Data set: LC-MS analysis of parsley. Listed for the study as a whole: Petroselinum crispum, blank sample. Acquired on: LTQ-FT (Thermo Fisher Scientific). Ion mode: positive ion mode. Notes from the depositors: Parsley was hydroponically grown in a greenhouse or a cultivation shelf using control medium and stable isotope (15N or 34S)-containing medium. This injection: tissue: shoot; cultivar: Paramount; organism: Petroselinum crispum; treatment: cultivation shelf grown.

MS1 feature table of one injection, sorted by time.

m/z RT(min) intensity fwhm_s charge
614.309 53.89 5.4e4 25 -
635.197 53.99 6.7e4 15 1
691.070 53.99 4.4e4 10 -
995.376 54.02 8.1e4 15 1
552.880 54.05 3.9e4 16 -
614.297 54.21 4.7e4 14 -
509.202 54.28 9.3e4 18 1
526.228 54.28 3.7e4 18 1
614.277 54.31 5.1e4 22 -
552.849 54.31 4.7e4 8 -
691.058 54.31 4.0e4 20 -
1023.335 54.41 9.1e4 16 1
309.097 54.41 6.7e4 16 1
490.171 54.41 5.1e4 22 1
1027.309 54.41 4.3e4 14 1
473.144 54.41 3.7e4 20 1
685.177 54.48 3.9e4 14 1
675.266 54.64 6.4e4 16 1
614.304 54.68 4.8e4 14 -
552.874 54.68 4.2e4 16 -
691.089 54.68 4.2e4 14 -
581.259 54.71 5.5e4 14 1
456.280 54.74 4.4e4 20 1
533.257 54.94 7.0e4 15 1
549.231 54.94 6.3e4 11 1
379.233 54.94 5.4e4 15 1
1005.267 54.97 1.0e5 15 1
471.150 54.97 4.5e4 8 -
733.198 54.97 4.1e4 15 2
634.213 55.00 1.1e5 27 -
937.372 55.00 6.2e4 13 1
552.859 55.00 5.5e4 27 -
1086.440 55.00 4.9e4 11 1
502.600 55.00 3.7e4 41 -
453.139 55.03 1.4e5 26 1
614.267 55.07 7.4e4 17 -
552.840 55.07 6.8e4 8 -
691.044 55.07 6.1e4 20 -
1134.312 55.10 1.3e5 24 1
614.294 55.10 7.9e4 10 -
953.237 55.10 6.8e4 22 1
552.866 55.10 6.6e4 24 -
691.069 55.10 6.2e4 30 -
581.127 55.10 5.4e4 31 1
502.607 55.10 4.4e4 14 -
655.166 55.10 4.0e4 14 1
1117.220 55.10 4.0e4 22 1
635.217 55.10 3.7e4 26 -
1175.326 55.13 1.4e5 20 1
597.101 55.13 8.6e4 31 -
655.094 55.13 5.2e4 29 1
789.188 55.13 4.8e4 14 1
586.104 55.13 4.2e4 14 2
619.193 55.16 4.2e4 26 -
747.251 55.20 1.4e5 14 1
582.249 55.20 7.5e4 12 1
614.273 55.20 6.3e4 10 -
691.054 55.20 5.5e4 10 -
552.841 55.20 5.2e4 14 -
614.264 55.23 5.4e4 20 -
561.160 55.23 4.8e4 20 1
413.108 55.26 1.1e5 27 -
831.236 55.26 7.7e4 16 1
614.292 55.26 6.7e4 12 -
691.076 55.26 5.6e4 16 -
586.105 55.30 4.2e4 8 -
789.188 55.30 4.1e4 10 -
490.171 55.46 5.8e4 18 1
661.287 55.49 5.7e4 26 1
675.266 55.53 7.4e4 16 1
821.250 55.60 1.3e5 16 1
681.167 55.60 4.1e4 50 -
528.302 55.63 7.2e4 14 1
981.361 55.63 4.7e4 16 1
1203.377 55.63 4.2e4 14 1
488.243 55.66 4.0e4 29 1
831.235 55.72 5.7e4 18 1
552.850 55.72 4.7e4 27 -
1105.285 55.76 4.3e4 14 1
552.839 55.76 3.8e4 12 -
671.107 55.82 1.2e5 22 1
712.134 55.82 4.4e4 22 -
639.170 55.86 1.3e5 24 1
952.239 55.86 9.5e4 16 2
1034.389 55.86 5.2e4 14 1
1286.282 55.86 4.0e4 16 1
921.420 55.86 3.9e4 10 -
923.284 55.89 1.1e5 18 1
494.166 55.89 9.6e4 20 -
271.081 55.89 9.4e4 24 -
471.140 55.89 9.3e4 22 1
1069.262 55.89 8.6e4 16 1
636.161 55.89 7.5e4 18 2
1271.325 55.89 5.7e4 24 1
944.252 55.89 4.2e4 12 2
887.263 55.89 3.7e4 18 -
435.129 55.93 1.1e5 14 1
634.194 55.93 9.8e4 22 1
1089.325 55.93 7.0e4 16 1
1255.351 55.93 5.0e4 16 1
520.465 55.93 4.8e4 20 -
1260.330 55.93 4.1e4 12 2
905.230 55.96 6.2e4 18 1
396.103 55.96 4.8e4 6 -
584.264 55.96 4.8e4 12 -
517.345 55.96 3.8e4 56 -
453.131 56.00 1.4e5 24 1
923.217 56.00 6.3e4 14 2
520.339 56.00 5.8e4 54 -
841.125 56.00 5.6e4 54 -
761.231 56.00 4.3e4 12 -
453.120 56.00 4.3e4 22 -
520.716 56.03 9.1e4 44 -
1106.353 56.03 6.5e4 12 1
662.245 56.03 5.3e4 24 -
271.080 56.03 4.6e4 18 -
291.086 56.03 4.5e4 9 -
617.153 56.03 4.3e4 13 -
1299.359 56.03 3.7e4 9 -
614.318 56.06 1.2e5 17 -
691.106 56.06 9.4e4 22 -
751.773 56.06 9.1e4 40 -
674.483 56.06 8.8e4 18 -
519.963 56.06 8.1e4 11 -
671.963 56.06 7.9e4 40 -
615.126 56.06 7.6e4 9 2
620.195 56.06 6.8e4 24 -
483.397 56.06 5.6e4 17 -
599.176 56.06 4.5e4 22 -
924.219 56.06 4.2e4 12 -
842.110 56.06 4.2e4 11 -
1463.412 56.06 3.8e4 13 -
844.085 56.06 3.7e4 8 -
649.213 56.09 1.0e5 11 -
894.195 56.09 6.4e4 13 2
829.220 56.09 4.7e4 11 -
1049.314 56.09 4.4e4 20 -
1197.310 56.09 4.4e4 9 -
425.291 56.09 4.1e4 23 -
703.186 56.12 5.4e4 9 -
1241.322 56.15 1.0e5 11 1
643.150 56.15 7.8e4 7 -
581.126 56.15 7.8e4 15 -
614.265 56.15 7.6e4 32 -
1405.369 56.15 7.2e4 11 1
437.127 56.15 7.1e4 13 -
845.078 56.15 6.7e4 44 -
397.100 56.15 6.7e4 17 -
516.231 56.15 5.6e4 38 -
480.171 56.15 5.5e4 40 -
502.585 56.15 5.2e4 13 -
1173.265 56.15 4.0e4 7 2
1031.284 56.15 3.7e4 18 -
677.023 56.18 1.2e5 48 -
519.587 56.18 7.1e4 44 -
394.899 56.18 6.7e4 18 -
559.118 56.18 6.5e4 36 -
615.793 56.18 6.3e4 52 -
867.236 56.18 5.6e4 15 1
425.274 56.18 5.4e4 36 -
564.721 56.18 5.1e4 42 -
1425.373 56.18 4.6e4 11 -
460.721 56.18 4.2e4 9 -
750.988 56.18 4.1e4 52 -
1236.448 56.18 4.1e4 7 -
520.967 56.18 4.0e4 54 -
413.092 56.18 3.8e4 26 -
147.044 56.18 3.8e4 28 -
377.087 56.21 1.1e5 9 -
675.751 56.21 1.0e5 38 -
518.838 56.21 8.8e4 36 -
839.163 56.21 8.0e4 46 -
490.171 56.21 7.3e4 24 -
562.512 56.21 4.4e4 42 -
450.788 56.21 4.3e4 50 -
448.260 56.21 3.7e4 52 -
747.088 56.24 1.2e5 50 -
748.643 56.24 1.2e5 50 -
481.134 56.24 1.1e5 38 -
607.129 56.24 6.9e4 13 -
425.287 56.24 5.9e4 48 -
561.634 56.24 4.4e4 50 -
451.071 56.24 4.2e4 34 -
448.539 56.24 4.1e4 40 -
449.942 56.24 3.7e4 44 -
959.677 56.27 1.2e5 52 -
643.150 56.27 8.2e4 11 -
966.122 56.27 7.9e4 46 -
518.090 56.27 7.3e4 40 -
368.569 56.27 6.4e4 21 -
395.083 56.27 6.2e4 21 -
460.712 56.27 5.3e4 19 -
960.958 56.27 4.9e4 46 -
840.143 56.27 4.5e4 48 -
502.612 56.30 1.2e5 19 -
612.646 56.30 1.2e5 46 -
1397.356 56.30 8.7e4 19 -
847.068 56.30 8.5e4 38 -
846.072 56.30 7.6e4 50 -
1353.998 56.30 7.5e4 27 -
437.127 56.30 7.4e4 10 -
460.728 56.30 7.0e4 22 -
1048.311 56.30 6.9e4 26 -
559.450 56.30 6.3e4 38 -
560.758 56.30 6.0e4 52 -
394.906 56.30 5.9e4 33 -
703.188 56.30 5.3e4 15 -
520.088 56.30 5.2e4 38 -
450.506 56.30 5.2e4 52 -
807.165 56.30 5.1e4 28 -
963.533 56.30 5.0e4 36 -
936.228 56.30 4.8e4 23 -
614.741 56.34 1.4e5 50 -
1396.855 56.34 1.1e5 25 1
1117.172 56.34 8.3e4 34 1
483.723 56.34 8.2e4 36 -
1343.880 56.34 7.0e4 27 -
1348.918 56.34 6.3e4 30 -
368.584 56.34 6.1e4 44 -
972.250 56.34 5.7e4 28 -
1117.347 56.34 5.3e4 26 -
1183.208 56.34 4.8e4 17 -
1424.316 56.34 4.7e4 29 2
480.812 56.34 4.6e4 40 -
502.593 56.37 1.1e5 27 -
1119.225 56.37 1.1e5 30 -
576.156 56.37 9.3e4 38 -
625.141 56.37 9.1e4 26 -
921.409 56.37 7.6e4 19 -
479.850 56.37 6.2e4 46 -
1137.322 56.37 5.9e4 34 -
1156.244 56.37 4.7e4 29 -
953.190 56.40 1.4e5 30 1
561.196 56.40 1.2e5 52 -
673.221 56.40 1.1e5 38 -
789.822 56.40 9.8e4 12 3
604.203 56.40 8.5e4 30 -
394.914 56.40 7.7e4 21 -
552.892 56.40 7.2e4 19 -
368.588 56.40 6.8e4 34 -
425.293 56.40 6.3e4 29 -
483.073 56.40 6.3e4 54 -
562.153 56.40 6.2e4 26 -
460.732 56.40 5.6e4 27 -
705.182 56.40 4.7e4 19 -
552.901 56.40 4.1e4 21 -
750.205 56.43 1.4e5 50 -
562.073 56.43 1.3e5 38 -
502.600 56.43 1.3e5 12 -
1124.113 56.43 1.2e5 36 -
789.785 56.43 1.1e5 28 -
518.464 56.43 1.1e5 42 -
377.087 56.43 1.1e5 13 -
1105.683 56.43 9.2e4 27 -
610.566 56.43 8.7e4 36 -
394.903 56.43 7.2e4 17 -
482.102 56.43 6.4e4 52 -
1396.354 56.43 5.9e4 21 -
368.578 56.43 5.8e4 34 -
368.572 56.43 5.7e4 14 -
425.280 56.43 5.4e4 23 -
618.183 56.43 4.7e4 21 -
1118.867 56.43 4.6e4 38 -
957.123 56.43 4.4e4 50 -
359.076 56.43 4.4e4 19 -
559.885 56.43 3.8e4 28 -
1120.611 56.46 1.3e5 50 -
789.799 56.46 9.2e4 23 -
643.152 56.46 9.1e4 17 -
809.206 56.46 8.8e4 28 -
607.131 56.46 8.2e4 19 -
935.226 56.46 8.0e4 26 -
1139.268 56.46 7.3e4 36 -
480.491 56.46 7.1e4 50 -
460.718 56.46 6.7e4 19 -
396.094 56.46 5.4e4 28 -
789.131 56.46 4.9e4 32 1
1201.290 56.46 4.8e4 28 -
1129.409 56.46 4.4e4 34 -
745.539 56.46 3.9e4 46 -
611.604 56.46 3.9e4 40 -
1127.638 56.50 1.2e5 50 -
971.247 56.50 1.1e5 30 -
413.101 56.50 1.0e5 28 -
1122.359 56.50 9.3e4 36 -
552.846 56.50 9.1e4 15 -
1125.873 56.50 9.0e4 36 -
397.101 56.50 8.8e4 30 -
1349.334 56.50 7.9e4 26 1
1155.240 56.50 7.7e4 34 -
481.779 56.50 6.5e4 52 -
449.380 56.50 4.0e4 42 -
830.216 56.50 3.9e4 30 -
377.087 56.53 1.1e5 10 -
1144.245 56.53 9.4e4 27 1
613.692 56.53 8.4e4 36 -
578.177 56.53 7.3e4 21 -
414.105 56.53 5.2e4 11 -
1145.748 56.53 4.8e4 34 -
581.127 56.56 1.1e5 38 -
789.810 56.56 9.4e4 15 -
1140.272 56.56 6.4e4 36 -
1423.314 56.56 6.1e4 12 2
956.244 56.56 5.2e4 10 -
562.154 56.56 5.0e4 10 -
1170.194 56.56 4.3e4 34 -
1143.739 56.56 3.9e4 11 -
586.105 56.59 1.2e5 21 2
552.883 56.59 9.0e4 29 -
1171.203 56.59 7.4e4 21 1
771.178 56.59 6.7e4 36 1
578.119 56.59 5.4e4 29 2
1144.748 56.62 1.1e5 30 -
857.189 56.62 7.6e4 19 2
613.065 56.62 5.2e4 32 -
691.105 56.66 6.0e4 10 -
502.627 56.66 4.1e4 11 -
1189.415 56.69 4.6e4 15 1
552.864 56.75 5.9e4 11 -
721.198 56.78 6.7e4 15 1
663.303 56.87 5.5e4 14 1
309.097 56.91 6.7e4 20 1
614.277 56.94 4.7e4 16 -
552.850 56.94 4.1e4 16 -
751.208 56.98 4.1e4 16 1
614.293 57.01 4.5e4 8 -
589.155 57.05 5.4e4 28 -
614.299 57.21 3.9e4 10 -
614.268 57.35 3.7e4 14 -
857.250 57.42 6.7e4 17 1
652.159 57.55 5.5e4 204 -
835.266 57.59 5.5e4 18 1
614.296 57.62 4.0e4 10 -
617.186 57.66 1.0e5 25 1
863.261 57.69 6.9e4 15 1
614.277 57.69 4.4e4 8 -
601.265 57.72 6.5e4 17 1
247.097 57.78 4.2e4 19 -
661.250 57.84 7.9e4 21 1
490.171 57.91 1.4e5 21 1
309.097 57.91 1.3e5 19 1
962.308 57.91 7.9e4 14 1
511.100 57.91 4.7e4 19 1
495.126 57.91 4.5e4 21 1
473.144 57.94 1.1e5 19 1
552.861 57.98 4.0e4 16 -
614.292 58.01 4.7e4 19 -
691.076 58.01 4.1e4 21 -
453.139 58.01 3.9e4 25 1
614.268 58.07 4.2e4 7 -
691.048 58.07 3.7e4 11 -
679.298 58.13 4.2e4 23 1
552.852 58.16 4.0e4 13 -
701.259 58.19 4.8e4 15 1
614.280 58.19 4.4e4 41 -
691.062 58.19 4.1e4 49 -
492.242 58.22 9.0e4 14 1
685.285 58.22 5.7e4 14 1
560.148 58.26 7.0e4 31 -
859.266 58.29 7.5e4 16 1
771.213 58.49 4.2e4 16 1
634.213 58.56 7.1e4 24 1
661.287 58.62 7.1e4 16 1
676.290 58.62 5.2e4 16 -
453.139 58.62 5.1e4 26 1
471.150 58.62 4.8e4 26 -
677.282 58.62 3.8e4 20 1
781.197 58.73 1.0e5 14 1
801.224 58.76 8.4e4 14 1
552.862 59.03 3.7e4 20 -
643.276 59.06 7.6e4 22 1
614.290 59.06 3.9e4 16 -
765.224 59.09 1.0e5 16 1
667.274 59.13 3.7e4 20 -
576.171 59.16 1.2e5 30 1
395.097 59.26 8.8e4 32 1
801.260 59.26 6.9e4 16 1
305.102 59.26 5.0e4 80 1
983.319 59.30 7.3e4 17 1
614.270 59.37 3.7e4 13 -
648.295 59.43 4.0e4 13 1
614.290 59.55 3.9e4 15 -
643.276 59.58 4.9e4 18 1
983.318 59.72 5.6e4 19 1
1117.283 59.72 5.2e4 61 1
661.287 60.09 8.8e4 29 1
667.274 60.12 9.1e4 23 1
691.039 60.12 4.0e4 31 -
683.248 60.15 1.2e5 23 1
1289.578 60.15 1.0e5 14 1
699.212 60.15 6.2e4 18 1
662.319 60.15 6.1e4 18 1
1311.561 60.15 4.4e4 16 1
614.241 60.22 4.1e4 8 -
801.261 60.31 6.6e4 15 1
629.260 60.41 5.2e4 20 1
1037.350 60.90 5.1e4 15 1
935.354 61.01 1.0e5 19 1
793.385 61.41 6.8e4 15 1
811.396 61.41 3.9e4 13 1
